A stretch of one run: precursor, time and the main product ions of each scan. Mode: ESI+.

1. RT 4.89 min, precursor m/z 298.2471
ProductMz|abundance
159.0739|929
160.0789|183
168.0865|100
172.0809|866
173.0853|148
175.0648|51
184.0798|999
185.0883|481
186.0944|252
198.0951|114
210.0972|108
212.1086|61
213.1147|61
296.2039|128

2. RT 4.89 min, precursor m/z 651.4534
ProductMz|abundance
85.0364|43
97.0674|41
111.0516|50
129.0605|48
135.1214|226
153.1320|999
154.1386|106
171.1431|745
172.1492|63
189.1543|75
201.0759|42
239.0944|98
275.1152|61
293.1281|35

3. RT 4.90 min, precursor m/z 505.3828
ProductMz|abundance
69.0762|61
71.0501|85
95.0948|66
97.0691|112
111.1195|158
125.1359|72
135.1216|188
136.1212|85
153.1329|999
171.1414|519
172.1492|136
266.1587|64
324.0810|85
484.3000|44

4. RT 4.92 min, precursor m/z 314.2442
ProductMz|abundance
146.0630|317
147.0706|206
158.0647|111
159.0722|347
160.0741|218
172.0799|335
174.0643|169
175.0674|999
176.0709|161
184.0784|80
188.0758|359
189.0798|149
198.0940|214
312.2298|409

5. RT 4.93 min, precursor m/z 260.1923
ProductMz|abundance
132.0814|135
144.0544|96
146.0670|309
147.0783|128
158.0658|85
159.0735|96
172.0746|78
175.0682|999
177.1026|96
186.0556|174
187.0703|132
188.0655|85
242.1620|96
258.1595|100

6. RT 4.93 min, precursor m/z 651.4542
ProductMz|abundance
112.0494|87
129.0574|289
153.1322|999
154.1348|87
171.1424|786
189.1453|87
193.0988|85
239.0968|98
257.1159|106
275.1125|136
286.1747|82
293.1266|175
298.2139|79
349.1608|79

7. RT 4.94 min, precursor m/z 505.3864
ProductMz|abundance
69.0760|54
85.0332|51
97.0704|61
101.9514|61
109.1057|77
111.1269|49
115.0806|66
125.1141|64
135.1212|463
136.1262|76
153.1326|999
154.1397|53
171.1445|568
197.1589|48

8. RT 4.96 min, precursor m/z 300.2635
ProductMz|abundance
158.0651|29
159.0721|442
160.0783|103
168.0851|83
170.0631|20
172.0794|237
173.0872|73
175.0644|24
184.0805|331
185.0857|222
186.0944|93
198.0971|56
298.2208|999

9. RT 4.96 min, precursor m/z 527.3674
ProductMz|abundance
169.0573|56
183.1036|52
187.0660|63
211.1346|669
212.1383|69
297.2134|52
302.2012|52
357.1897|565
358.1931|125
379.2499|78
381.2645|999
402.7668|54
428.2167|54
525.3066|58

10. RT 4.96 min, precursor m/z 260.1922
ProductMz|abundance
144.0469|60
146.0631|82
147.0713|123
159.0740|107
173.0797|120
175.0666|999
176.0743|212
186.0631|190
188.0718|51
189.0780|117
201.1168|76
258.1557|136

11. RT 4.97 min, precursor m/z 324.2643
ProductMz|abundance
128.0544|176
159.0691|952
160.0758|223
162.0658|209
172.0800|871
173.0803|263
182.0999|182
183.0731|324
184.0809|675
185.0872|561
198.1009|999
200.0966|162
268.1897|162
269.1300|189

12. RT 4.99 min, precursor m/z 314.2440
ProductMz|abundance
146.0650|456
158.0653|174
159.0731|821
160.0774|196
172.0817|406
174.0619|220
175.0681|999
176.0737|254
184.0782|189
186.0864|192
188.0769|732
189.0788|162
198.0961|216
312.2354|567

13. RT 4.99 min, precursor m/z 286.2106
ProductMz|abundance
130.0677|48
146.0656|102
147.0743|72
172.0752|45
175.0676|584
176.0713|120
183.0735|32
186.0597|999
187.0623|117
188.0744|154
189.0809|44
200.0776|80
201.0801|48
202.0888|70

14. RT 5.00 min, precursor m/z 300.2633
ProductMz|abundance
159.0727|240
160.0772|80
168.0842|54
169.0854|22
172.0805|202
173.0865|89
175.0630|22
184.0803|305
185.0876|230
186.0922|101
188.0733|30
198.0982|33
298.2212|999

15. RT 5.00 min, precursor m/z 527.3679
ProductMz|abundance
134.0302|59
165.0906|57
169.0479|92
187.0645|108
211.1357|807
212.1435|143
245.0479|61
337.0251|65
357.1915|768
358.1937|141
381.2664|999
382.2687|292
403.1643|59
466.2221|65

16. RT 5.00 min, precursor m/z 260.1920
ProductMz|abundance
93.0609|107
146.0615|101
147.0736|91
172.0774|85
175.0682|999
176.0698|243
186.0548|224
188.0836|76
189.0815|107
190.0996|91
201.1172|91
202.1037|85
216.1122|79
258.1501|76

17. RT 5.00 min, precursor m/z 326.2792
ProductMz|abundance
130.0646|113
159.0737|391
160.0761|177
172.0781|874
176.0698|153
177.0522|116
184.0833|284
185.0911|162
186.1045|244
190.0381|165
198.0993|403
199.0998|272
310.2214|125
324.2352|999

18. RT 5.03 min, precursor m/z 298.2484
ProductMz|abundance
158.0649|60
159.0724|777
160.0792|63
168.0881|97
170.0659|34
172.0801|497
173.0880|87
183.0720|20
184.0807|999
185.0866|543
186.0944|208
198.0985|66
199.0985|71

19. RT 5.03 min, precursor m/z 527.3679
ProductMz|abundance
183.1040|60
187.0642|74
211.1375|705
212.1405|103
225.1056|67
227.0992|85
300.2203|81
357.1936|744
358.1978|195
381.2638|999
382.2723|393
383.2790|62
399.2062|63
525.3105|97

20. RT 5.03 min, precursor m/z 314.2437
ProductMz|abundance
146.0658|309
147.0750|323
159.0730|613
162.0634|234
172.0799|332
174.0610|228
175.0668|999
176.0725|214
184.0774|143
186.0688|216
188.0753|330
189.0794|214
227.1013|126
312.2108|191

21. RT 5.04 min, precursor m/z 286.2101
ProductMz|abundance
146.0638|149
147.0686|104
148.0682|62
159.0765|69
174.0631|134
175.0677|828
176.0742|124
186.0603|999
187.0627|217
188.0752|342
189.0814|148
200.0824|81
201.0856|91
202.0882|73

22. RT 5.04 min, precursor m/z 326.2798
ProductMz|abundance
159.0721|405
160.0849|71
172.0806|635
173.0820|43
175.0646|45
184.0803|160
185.0855|73
186.0963|143
188.0748|60
198.0957|270
199.1036|90
225.1172|40
310.2100|96
324.2373|999

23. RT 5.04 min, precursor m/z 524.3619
ProductMz|abundance
115.0790|74
153.1313|154
158.9972|80
171.1544|92
183.0993|197
187.0709|80
211.1353|583
245.0341|83
264.1241|92
273.6984|87
329.1513|110
357.1908|874
379.2487|107
381.2687|999

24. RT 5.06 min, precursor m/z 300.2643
ProductMz|abundance
159.0725|999
160.0775|174
168.0821|37
172.0815|657
173.0853|143
174.0957|32
184.0792|296
185.0859|298
186.0940|125
198.0968|37
200.1126|39
214.1247|44
242.1562|27
298.2203|608

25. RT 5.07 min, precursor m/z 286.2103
ProductMz|abundance
146.0629|91
147.0744|147
174.0585|71
175.0680|626
186.0597|999
187.0615|229
188.0725|450
189.0842|118
190.1346|68
198.0912|105
200.0786|62
201.0863|58
202.0898|104
214.0926|59

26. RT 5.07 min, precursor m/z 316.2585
ProductMz|abundance
146.0605|220
147.0721|69
159.0726|295
160.0785|65
161.0567|93
162.0641|80
172.0822|93
175.0674|256
176.0751|105
186.0897|114
188.0759|179
189.0831|78
202.0898|91
314.2164|999

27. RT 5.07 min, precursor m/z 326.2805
ProductMz|abundance
159.0732|329
160.0796|183
172.0806|999
173.0837|235
175.0645|57
183.0755|80
184.0787|347
185.0896|237
186.0984|150
198.0948|177
199.1031|150
224.1080|58
226.1281|61
324.2366|735

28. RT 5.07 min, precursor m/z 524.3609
ProductMz|abundance
98.9810|104
129.0519|99
153.1342|238
193.1237|155
196.0957|91
205.1141|129
211.1354|806
229.1497|177
265.1136|104
269.1150|121
329.1607|169
357.1873|865
381.2633|999
399.8048|91

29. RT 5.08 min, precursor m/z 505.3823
ProductMz|abundance
69.0761|48
95.0885|28
97.0721|45
109.1076|61
111.1120|48
135.1223|300
136.1265|63
153.1315|999
154.1322|59
171.1415|589
172.1446|53
190.1521|24
503.3557|31

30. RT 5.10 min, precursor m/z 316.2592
ProductMz|abundance
159.0725|824
160.0793|185
162.0610|254
172.0841|349
173.0862|92
175.0696|296
176.0722|93
186.0909|219
187.0947|100
188.0727|132
189.0799|96
209.0881|105
298.2167|102
314.2181|999

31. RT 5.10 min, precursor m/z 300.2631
ProductMz|abundance
146.0663|54
159.0730|315
160.0782|167
172.0808|456
173.0850|125
175.0661|191
184.0835|477
185.0892|148
186.0812|101
198.0954|64
200.0971|68
214.1302|75
226.1303|45
298.2219|999

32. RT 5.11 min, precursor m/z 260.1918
ProductMz|abundance
146.0610|373
147.0648|235
148.0760|156
156.0852|175
168.9458|156
174.0607|301
175.0662|999
186.0595|331
188.0722|247
212.9659|187
242.1529|114

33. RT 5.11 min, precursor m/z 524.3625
ProductMz|abundance
85.0276|130
172.1422|104
185.0308|88
187.0631|186
203.0173|120
211.1339|611
245.1108|120
305.1253|151
323.1407|104
357.1912|999
358.2367|90
381.2631|917
382.2733|154
400.7618|85

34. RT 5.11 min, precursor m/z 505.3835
ProductMz|abundance
83.0848|31
93.0744|38
97.0700|96
107.0880|29
109.1058|31
111.1193|100
125.1317|39
135.1220|192
136.1267|44
153.1316|999
154.1439|32
171.1429|463
172.1467|52
189.1568|30

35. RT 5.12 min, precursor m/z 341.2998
ProductMz|abundance
156.0852|221
158.0664|374
159.0683|762
160.0762|274
172.0801|374
175.0713|381
176.0737|236
179.0084|290
184.0767|999
196.0829|366
209.0770|229
224.1123|381
225.0676|297
301.1833|229

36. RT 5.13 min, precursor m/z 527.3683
ProductMz|abundance
135.1172|51
169.0495|104
187.0606|103
211.1352|869
212.1399|91
216.0935|43
283.1537|53
357.1919|952
358.1947|120
381.2674|999
382.2692|144
383.2585|61
409.2667|48
415.2336|75

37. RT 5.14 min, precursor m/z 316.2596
ProductMz|abundance
146.0623|74
159.0726|999
160.0756|114
162.0603|188
172.0791|173
175.0682|210
176.0728|67
186.0960|377
187.1007|83
188.0791|93
214.1237|94
242.1589|77
298.2229|143
314.2154|512

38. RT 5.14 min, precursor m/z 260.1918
ProductMz|abundance
56.0094|121
146.0634|298
147.0695|265
148.0760|133
157.0663|116
173.0801|144
175.0687|999
176.0727|226
186.0572|144
188.0786|160
189.0893|166
195.0530|188
222.1034|127
258.1523|160

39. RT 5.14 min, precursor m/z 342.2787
ProductMz|abundance
83.0818|187
143.0774|182
158.0610|278
159.0719|999
172.0774|534
184.0842|607
185.0931|244
188.0750|233
196.0871|199
198.0983|409
216.1122|193
254.1715|312
324.2417|528
340.2312|874

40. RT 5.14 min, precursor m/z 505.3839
ProductMz|abundance
81.0781|27
83.0934|21
84.0957|29
95.0886|79
107.0903|25
111.1167|42
115.0792|23
135.1218|174
136.1300|32
153.1326|999
154.1351|143
171.1431|472
172.1475|75
189.1494|64

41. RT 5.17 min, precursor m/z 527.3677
ProductMz|abundance
83.0876|50
85.0335|70
161.1344|50
169.0536|72
187.0660|64
211.1346|641
212.1348|81
213.1334|118
301.0768|56
316.1324|71
357.1940|812
358.2004|131
381.2678|999
382.2740|251

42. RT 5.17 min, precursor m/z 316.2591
ProductMz|abundance
146.0704|76
158.0664|94
159.0730|810
162.0609|241
163.0577|76
172.0803|275
174.0653|75
175.0688|207
176.0699|127
186.0978|154
188.0761|268
189.0766|87
298.2233|94
314.2188|999

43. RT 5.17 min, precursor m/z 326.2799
ProductMz|abundance
146.0325|68
159.0740|260
160.0802|125
172.0798|645
173.0846|182
183.0723|116
184.0793|267
185.0870|168
186.1006|64
198.0965|259
199.0988|47
242.1629|45
296.2040|42
324.2386|999

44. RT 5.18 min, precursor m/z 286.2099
ProductMz|abundance
130.1041|72
146.0654|284
147.0749|166
155.0755|82
159.0713|176
173.0694|77
174.0592|116
175.0684|884
186.0605|999
187.0627|108
188.0806|385
198.1005|70
202.0915|118
251.0108|96

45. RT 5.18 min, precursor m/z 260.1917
ProductMz|abundance
130.0605|154
132.0379|186
146.0663|147
147.0651|397
158.0664|160
173.0969|199
175.0676|999
186.0592|173
187.0623|224
188.0704|333
200.0791|365
202.0857|167
204.1023|205
258.1518|147

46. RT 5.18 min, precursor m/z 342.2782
ProductMz|abundance
156.0852|183
159.0724|999
160.0797|365
162.0581|211
172.0836|389
175.0632|250
176.0700|197
183.0736|432
184.0820|322
198.1005|226
222.0939|240
255.1480|183
324.2329|283
340.2346|605

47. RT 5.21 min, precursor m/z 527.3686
ProductMz|abundance
169.0506|88
185.0139|37
187.0621|136
192.0201|38
203.0925|38
211.1349|719
212.1385|138
281.1512|36
357.1925|999
358.1978|157
378.6920|47
381.2673|868
382.2686|234
489.2779|37

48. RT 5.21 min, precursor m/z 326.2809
ProductMz|abundance
159.0726|256
160.0794|95
172.0803|793
173.0850|119
183.0720|43
184.0792|267
185.0862|108
186.0972|119
198.0974|345
199.1006|55
200.1104|44
212.1085|39
224.1137|61
324.2386|999

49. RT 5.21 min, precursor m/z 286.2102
ProductMz|abundance
132.0451|98
146.0652|226
147.0720|139
159.0987|77
175.0686|763
176.0753|152
183.0475|74
186.0589|999
187.0665|159
188.0780|480
189.0837|195
200.0885|103
201.0847|126
230.1157|95

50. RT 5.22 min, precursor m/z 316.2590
ProductMz|abundance
85.0334|91
106.0728|103
139.0198|85
146.0619|247
147.0739|85
159.0719|329
172.0725|109
174.0552|278
175.0656|492
188.0739|302
228.1089|94
229.0436|81
245.1075|100
314.2233|999

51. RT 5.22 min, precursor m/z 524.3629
ProductMz|abundance
85.0334|60
135.1170|183
153.1288|279
169.0513|88
171.1423|224
202.0130|61
203.0289|61
211.1347|531
245.1024|58
263.1270|93
313.1016|86
357.1922|923
358.1981|154
381.2649|999

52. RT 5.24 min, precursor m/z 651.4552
ProductMz|abundance
85.0334|71
101.0654|73
111.0869|67
129.0574|65
135.1189|186
136.1190|73
141.0638|67
153.1314|833
154.1370|93
171.0665|95
171.1419|999
189.1563|130
239.0959|97
275.1237|79

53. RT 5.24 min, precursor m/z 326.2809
ProductMz|abundance
130.0676|69
159.0727|696
160.0840|115
172.0801|999
184.0786|170
185.0883|85
186.0956|378
187.0969|117
190.0291|121
198.0973|312
210.0917|66
212.1169|85
226.1203|64
324.2378|309

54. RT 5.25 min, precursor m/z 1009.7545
ProductMz|abundance
135.1205|80
147.0708|38
153.1323|585
154.1359|51
171.1431|999
172.1440|98
189.1532|460
239.0959|78
257.1086|35
275.1166|46
293.1295|138
341.2743|191
359.2842|227
360.2889|40

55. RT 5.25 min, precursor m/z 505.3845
ProductMz|abundance
83.0919|24
93.0726|30
95.0878|60
97.0690|59
107.0884|47
109.1040|23
111.1185|65
125.1347|37
135.1220|231
153.1319|999
154.1358|104
171.1426|472
172.1466|25

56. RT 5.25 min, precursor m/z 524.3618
ProductMz|abundance
135.1198|165
153.1335|184
169.0469|82
171.1433|130
202.1760|72
211.1340|496
227.0990|74
270.1874|69
313.1130|74
317.1282|160
331.1412|78
357.1920|716
373.1532|94
381.2639|999

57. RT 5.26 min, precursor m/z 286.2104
ProductMz|abundance
142.0649|106
158.0661|106
162.0578|119
163.0655|106
171.0522|109
174.0561|324
175.0671|999
176.0714|181
184.0751|119
186.0597|794
187.0617|470
188.0719|269
214.0833|102
216.1025|109

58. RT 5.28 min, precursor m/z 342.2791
ProductMz|abundance
120.0549|182
159.0718|356
162.0580|311
172.0814|999
174.9973|137
175.0717|372
176.0730|194
184.2051|137
186.0948|295
198.0953|142
200.1136|336
254.1599|303
324.2364|376
340.2334|150

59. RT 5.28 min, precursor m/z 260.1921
ProductMz|abundance
111.0870|157
146.0662|314
147.0758|563
175.0688|999
176.0638|294
188.0794|137
189.0815|103
245.1078|103
258.1706|132

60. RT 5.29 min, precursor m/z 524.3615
ProductMz|abundance
153.1372|184
158.9973|107
187.0623|129
195.0708|110
209.0835|114
211.1350|977
228.9570|118
284.2058|110
287.1145|118
305.1291|239
357.1946|584
358.2065|162
381.2667|999
382.2576|287

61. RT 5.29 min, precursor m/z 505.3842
ProductMz|abundance
95.0886|47
97.0691|52
101.0656|36
107.0919|119
111.1206|75
129.0621|59
135.1202|259
141.0564|39
153.1321|999
154.1379|113
163.1540|52
171.1436|582
172.1447|52
189.1547|48

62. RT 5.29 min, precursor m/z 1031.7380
ProductMz|abundance
171.1436|44
185.1579|25
353.8466|21
357.1927|131
359.2991|21
381.2724|44
382.2649|43
527.3217|999
528.3273|412
529.3317|49
530.3463|24
1017.4896|32

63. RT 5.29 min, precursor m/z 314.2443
ProductMz|abundance
146.0615|216
172.0820|186
174.0605|559
175.0661|999
176.0729|258
186.0579|140
188.0786|427
199.0981|161
201.0811|169
212.1109|148
215.0920|135
225.0484|144
240.1040|144
312.2140|178

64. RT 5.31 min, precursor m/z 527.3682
ProductMz|abundance
97.0690|102
157.1141|108
169.0531|108
176.0782|146
189.0640|95
203.0382|115
211.1373|598
286.1756|115
286.2727|118
310.2102|92
357.1935|999
381.2678|903
382.2682|369
413.2090|134

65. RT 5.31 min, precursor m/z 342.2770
ProductMz|abundance
159.0707|999
160.0823|361
162.0615|429
172.0876|994
175.0673|491
184.0777|350
186.0937|373
188.0749|333
198.0943|282
202.1038|265
216.1122|395
230.1230|435
244.1385|322
324.2325|852

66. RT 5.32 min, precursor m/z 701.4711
ProductMz|abundance
169.0549|524
211.1305|423
245.0379|131
315.1106|912
316.1186|196
333.1164|179
357.1877|179
389.2338|144
409.2977|999
410.2987|319
503.2438|415
555.3519|275
556.3624|179
629.2994|144

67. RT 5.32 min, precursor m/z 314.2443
ProductMz|abundance
146.0691|147
159.0763|405
170.1076|168
174.0601|139
175.0686|999
176.1188|225
184.0824|221
185.0885|299
186.0622|487
188.0731|492
200.0700|184
202.0887|213
203.0654|168
263.1204|152

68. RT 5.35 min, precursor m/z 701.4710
ProductMz|abundance
169.0510|128
211.1327|164
221.0404|68
239.1653|103
315.1074|780
316.1170|132
333.1202|201
409.2961|999
410.3004|510
503.2544|259
504.2570|111
531.2753|93
555.3549|471
556.3510|135

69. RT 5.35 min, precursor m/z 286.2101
ProductMz|abundance
119.0789|162
128.0473|135
146.0644|321
147.0692|233
172.0796|93
174.0539|138
175.0672|798
183.0733|98
186.0577|999
187.0639|228
188.0742|379
189.0813|122
200.0780|188
202.0914|111

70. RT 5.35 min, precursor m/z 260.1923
ProductMz|abundance
147.0731|65
159.0694|97
172.0666|71
174.9512|38
175.0668|999
176.0713|129
177.0775|76
186.0608|59
188.0746|109
189.0725|73
202.0944|59
258.1466|91

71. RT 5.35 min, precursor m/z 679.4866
ProductMz|abundance
83.0918|125
111.0504|105
135.1219|174
147.0701|102
153.1321|755
163.1524|608
171.1422|753
181.1640|999
199.1738|562
200.1799|123
239.0916|214
257.1038|120
275.1194|95
293.1290|180

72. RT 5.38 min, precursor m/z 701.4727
ProductMz|abundance
167.8617|82
211.1353|273
315.1091|760
316.1088|126
333.1138|98
334.1256|67
357.1905|95
409.2977|999
410.2941|202
503.2490|340
504.2538|113
531.2692|78
555.3522|312
662.8979|74

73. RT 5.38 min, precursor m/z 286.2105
ProductMz|abundance
147.0682|430
158.0579|143
161.0530|151
172.0786|128
172.8952|117
175.0672|999
176.0694|151
186.0579|697
187.0707|219
188.0750|644
189.0763|128
198.0909|124
200.0678|151
214.0830|102

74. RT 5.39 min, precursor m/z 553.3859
ProductMz|abundance
169.0530|164
180.1440|93
187.0531|107
211.1357|788
212.1373|296
245.0373|93
357.1913|813
358.1833|153
407.2807|999
408.2855|150
409.2951|360
446.2086|143
522.5344|100
551.3633|100

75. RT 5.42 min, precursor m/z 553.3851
ProductMz|abundance
137.1394|73
169.0489|158
187.0548|103
211.1357|999
239.1628|75
269.1715|108
317.1212|100
357.1921|831
358.1969|208
383.2100|236
407.2778|645
408.2882|291
409.2914|193
497.2894|75

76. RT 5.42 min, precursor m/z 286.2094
ProductMz|abundance
130.0746|107
146.0591|124
147.0742|140
159.0691|78
172.0807|94
174.0620|196
175.0671|961
184.0747|115
186.0607|999
188.0736|430
189.0848|137
196.9352|78
198.0966|145
202.1030|102

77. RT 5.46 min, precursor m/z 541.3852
ProductMz|abundance
95.0883|84
183.0730|104
187.0649|171
211.1329|302
221.0306|101
225.1518|81
284.1620|95
288.1840|98
343.1720|78
357.1928|520
371.2052|291
395.2781|999
396.2868|106
477.4216|98

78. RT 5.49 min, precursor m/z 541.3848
ProductMz|abundance
171.0482|185
211.1377|994
213.1053|171
225.1508|442
286.1863|166
298.2478|166
357.1935|514
358.1889|181
371.2048|328
395.2790|999
396.2889|380
497.2910|247
507.3051|162
539.3614|195

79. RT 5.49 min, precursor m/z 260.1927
ProductMz|abundance
136.9384|134
146.0635|139
147.0768|139
159.0776|208
162.0580|130
172.0835|88
175.0650|999
186.0981|102
188.0748|227
258.1398|139

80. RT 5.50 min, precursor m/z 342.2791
ProductMz|abundance
120.0548|208
129.0665|247
146.0585|366
147.0693|198
157.0901|277
158.0489|356
175.0625|999
186.0610|416
188.0748|940
198.0877|326
200.1150|277
340.2599|346

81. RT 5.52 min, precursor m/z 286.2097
ProductMz|abundance
130.0735|92
146.0583|204
147.0722|232
159.0694|92
160.0759|107
174.0520|122
175.0672|999
176.0657|100
184.0805|75
186.0608|514
188.0756|431
189.0813|77
198.0928|152
213.0772|90

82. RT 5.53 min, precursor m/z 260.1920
ProductMz|abundance
146.0668|360
147.0689|523
163.0574|256
172.0834|314
175.0670|999
176.0696|639
188.0747|918
200.0698|418
202.0944|290
245.1773|372
258.1601|221

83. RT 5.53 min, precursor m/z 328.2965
ProductMz|abundance
137.1398|80
153.0184|71
159.0738|361
160.0896|76
161.0209|71
170.0575|80
172.0798|127
174.0876|105
184.0757|250
185.0895|127
186.0956|82
261.0768|82
325.2635|74
326.2517|999

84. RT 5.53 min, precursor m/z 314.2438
ProductMz|abundance
146.0660|296
159.0694|183
173.0882|190
175.0630|999
176.0648|373
186.0667|345
188.0736|296
189.0825|401
202.0944|225
217.1345|253
227.0798|260
259.1237|190
312.2138|303
312.3240|204

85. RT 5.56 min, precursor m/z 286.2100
ProductMz|abundance
133.0577|100
146.0626|206
158.0661|117
162.0578|103
174.0585|135
175.0677|867
181.8421|124
186.0578|999
187.0663|146
188.0715|139
198.0912|124
200.0733|185
201.0819|160
284.3344|128

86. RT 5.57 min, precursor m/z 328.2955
ProductMz|abundance
159.0705|263
172.0783|513
174.0540|107
180.0843|94
184.0838|298
185.0495|185
186.0927|208
189.0462|162
201.0085|113
213.0400|94
231.1223|120
249.0752|94
317.2321|101
326.2498|999

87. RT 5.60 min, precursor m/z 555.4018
ProductMz|abundance
169.0497|162
187.0620|179
211.1335|663
212.1347|117
237.1533|217
239.1680|315
357.1926|999
383.2055|141
385.2227|271
407.2783|300
408.2825|156
409.3004|782
410.2997|138
553.3438|599

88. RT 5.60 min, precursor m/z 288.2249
ProductMz|abundance
147.0752|187
148.1146|88
159.0694|108
163.0655|94
175.0673|815
176.0709|142
183.0905|114
186.0619|999
187.0620|114
188.0756|250
189.0852|148
201.0772|114
226.1299|116
286.1845|991

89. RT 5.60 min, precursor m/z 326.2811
ProductMz|abundance
84.9687|200
140.9957|159
146.0352|276
159.0693|682
172.0786|588
184.0837|999
185.0823|417
186.9313|159
190.0378|159
198.0863|382
207.0814|170
221.2300|182
245.1075|188
249.1054|159

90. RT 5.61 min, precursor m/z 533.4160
ProductMz|abundance
97.0689|90
135.1208|327
137.1383|105
153.1328|999
155.1467|126
163.1522|558
164.1587|197
171.1442|363
172.1468|122
179.1446|206
181.1620|894
199.1743|237
200.1689|99
531.3925|90

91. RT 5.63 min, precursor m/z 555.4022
ProductMz|abundance
169.0460|121
187.0640|164
211.1373|616
237.1495|119
239.1660|572
357.1899|674
358.1940|129
385.2270|279
407.2831|123
408.2800|108
409.2989|999
410.2991|185
411.2097|106
553.3333|225

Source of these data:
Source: Pseudomonas aeruginosa
MS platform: microTOF LC
Strain: PA14
Genotype: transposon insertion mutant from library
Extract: ethyl acetate/methanol
Project: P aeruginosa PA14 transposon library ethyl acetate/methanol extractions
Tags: proteomics
